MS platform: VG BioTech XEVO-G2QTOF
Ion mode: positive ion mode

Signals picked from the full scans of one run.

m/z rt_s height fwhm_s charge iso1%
163.943 3 3.5e2 2 - -
118.942 4 4.5e2 3 - -
143.961 6 3.5e2 1 - -
118.943 6 5.3e2 1 - -
182.984 6 5.9e2 4 - -
159.968 6 3.9e2 1 - -
117.934 7 4.2e2 1 - -
113.960 7 3.7e2 2 - -
163.940 8 3.9e2 3 - -
182.987 9 3.8e2 1 - -
159.965 9 3.9e2 0 - -
186.950 9 4.5e2 0 - -
135.946 11 7.2e2 1 - -
159.968 11 4.6e2 2 - -
97.968 11 3.6e2 1 - -
113.962 11 3.5e2 2 - -
118.942 15 4.8e2 2 - -
113.960 16 4.2e2 1 - -
186.956 16 8.3e2 14 - -
135.945 16 6.8e2 2 - -
159.962 16 3.9e2 2 - -
143.960 17 3.4e2 1 - -
182.986 17 3.6e2 1 - -
182.982 17 5.0e2 2 - -
186.952 18 4.4e2 1 1 9
163.940 19 4.3e2 4 - -
182.987 21 3.6e2 1 - -
135.946 21 8.2e2 1 - -
128.948 21 5.1e2 1 - -
159.967 22 5.0e2 1 - -
135.943 22 6.7e2 4 - -
186.952 23 5.7e2 1 - -
118.942 24 4.2e2 2 - -
186.954 24 6.9e2 1 - -
135.945 25 7.2e2 5 - -
113.965 25 4.5e2 1 - -
143.959 25 4.3e2 2 - -
186.957 26 7.6e2 4 - -
163.940 27 4.4e2 1 - -
163.938 27 4.3e2 2 - -
186.952 28 5.7e2 3 - -
159.966 28 3.5e2 2 - -
113.962 28 4.6e2 0 - -
118.943 29 4.4e2 2 - -
186.956 30 7.4e2 2 1 16
186.952 31 5.3e2 1 - -
143.961 32 3.6e2 2 - -
118.944 32 4.1e2 2 - -
163.942 32 3.8e2 5 - -
113.962 34 6.4e2 3 - -
135.945 35 7.2e2 13 - -
118.941 36 4.5e2 3 - -
186.956 37 8.2e2 11 - -
163.941 38 4.0e2 1 - -
159.964 38 3.6e2 1 - -
163.940 39 4.3e2 1 - -
182.985 39 4.3e2 4 - -
143.957 40 4.0e2 1 - -
159.966 40 4.3e2 2 - -
384.921 43 4.4e2 0 - -
413.863 43 3.8e2 1 - -
288.956 43 3.5e2 1 - -
240.954 43 3.9e2 1 - -
272.944 43 3.7e2 1 - -
526.920 44 4.6e2 1 - -
298.933 44 4.0e2 1 - -
385.918 44 8.2e2 1 - -
204.967 44 7.0e2 1 - -
356.930 44 5.8e2 1 - -
242.998 44 5.6e2 1 - -
527.899 44 4.7e2 1 - -
414.928 44 3.9e2 3 - -
470.903 44 3.4e2 1 - -
450.910 44 9.8e2 1 1 41
94.044 44 9.5e2 5 - -
265.017 44 7.5e2 1 1 23
243.004 44 6.8e2 1 - -
157.016 44 6.2e2 2 - -
286.970 44 5.9e2 1 - -
316.957 44 3.8e2 2 - -
355.932 44 6.3e2 1 - -
106.004 44 5.9e2 3 - -
468.921 44 5.6e2 2 - -
314.954 44 8.6e2 1 - -
450.893 44 6.6e2 1 - -
227.986 44 8.4e2 1 - -
185.957 44 5.8e2 1 - -
387.927 44 4.7e2 1 - -
610.867 44 4.2e2 1 - -
452.896 44 8.8e2 1 - -
614.890 44 4.5e2 1 - -
527.891 44 4.1e2 1 - -
756.870 44 4.0e2 1 - -
337.972 44 3.8e2 1 - -
497.906 45 7.0e2 1 - -
611.880 45 6.5e2 3 - -
100.024 45 4.8e2 2 - -
451.901 45 8.9e2 2 - -
611.896 45 7.2e2 3 - -
287.961 45 6.0e2 3 - -
698.882 45 5.3e2 2 - -
469.917 45 3.4e2 2 - -
219.985 45 9.6e2 2 - -
642.860 45 8.7e2 1 - -
452.912 45 6.1e2 1 - -
160.994 45 5.5e2 1 - -
113.009 45 4.4e2 2 - -
536.897 45 4.0e2 1 1 45
423.957 45 3.4e2 3 - -
586.886 45 3.3e2 2 - -
265.013 45 9.0e2 1 - -
870.846 45 5.6e2 1 - -
356.936 45 5.3e2 1 - -
755.850 45 4.3e2 2 - -
288.958 45 7.9e2 1 - -
228.968 45 7.6e2 2 - -
584.908 45 5.3e2 2 - -
272.943 45 4.6e2 3 - -
926.831 45 4.5e2 1 1 74
500.907 45 3.5e2 2 1 44
584.399 45 3.4e2 1 - -
613.890 45 8.2e2 2 1 48
356.932 45 7.0e2 2 - -
528.894 45 5.7e2 1 - -
316.954 45 4.9e2 2 - -
912.346 45 3.7e2 1 - -
425.952 45 3.6e2 1 - -
66.019 45 8.7e2 2 - -
527.905 45 7.7e2 2 - -
243.998 45 7.2e2 2 1 17
240.951 45 6.7e2 2 - -
754.856 45 5.2e2 1 - -
841.842 45 5.1e2 1 1 51
727.868 45 4.3e2 1 - -
470.901 45 3.6e2 1 - -
452.901 45 9.8e2 2 - -
355.937 45 6.0e2 1 - -
297.943 45 6.0e2 2 - -
756.862 45 6.0e2 0 - -
697.859 45 3.7e2 2 - -
123.041 45 3.7e2 2 - -
497.912 45 8.6e2 2 - -
754.875 45 5.9e2 1 - -
868.840 45 5.9e2 1 2 55
469.923 45 5.4e2 1 - -
584.881 45 5.1e2 2 - -
753.868 45 4.4e2 2 - -
265.016 46 9.0e2 1 - -
451.907 46 7.2e2 1 - -
755.866 46 6.3e2 1 - -
726.866 46 6.2e2 1 - -
157.013 46 5.3e2 0 - -
158.011 46 5.1e2 2 - -
811.852 46 3.8e2 1 1 68
83.037 46 3.6e2 3 - -
74.032 46 3.4e2 3 - -
357.928 46 3.3e2 1 - -
583.896 46 9.2e2 3 - -
204.968 46 9.0e2 2 - -
185.961 46 8.3e2 1 - -
644.884 46 6.1e2 3 - -
528.904 46 6.0e2 2 - -
470.919 46 5.5e2 2 - -
606.864 46 3.5e2 1 - -
696.872 46 3.4e2 1 - -
107.000 46 6.8e2 3 - -
298.942 46 6.3e2 3 1 29
614.878 46 5.6e2 1 - -
240.955 46 5.0e2 1 - -
586.896 46 4.9e2 2 - -
355.932 46 4.5e2 1 - -
468.915 46 5.9e2 1 - -
140.960 46 4.8e2 2 - -
868.854 46 4.5e2 1 - -
697.881 46 4.2e2 1 - -
228.963 46 4.1e2 2 - -
840.854 46 3.9e2 3 - -
413.923 46 7.5e2 1 - -
585.888 46 6.0e2 1 - -
453.897 46 4.2e2 1 - -
415.870 46 3.9e2 1 - -
140.963 46 3.4e2 1 - -
157.015 46 6.2e2 1 - -
798.366 46 3.7e2 2 - -
243.997 46 4.0e2 1 - -
497.892 46 3.9e2 1 - -
265.008 46 3.8e2 1 - -
296.934 46 4.9e2 1 - -
411.929 46 1.0e3 1 - -
220.976 46 6.3e2 1 - -
288.959 46 5.8e2 1 - -
314.960 46 5.4e2 2 - -
584.907 46 5.3e2 1 - -
158.015 46 5.1e2 1 - -
414.916 46 4.7e2 3 1 36
644.869 46 3.4e2 1 - -
241.995 47 7.4e2 1 - -
228.968 47 4.3e2 1 - -
610.903 47 3.9e2 1 - -
240.953 47 4.3e2 1 - -
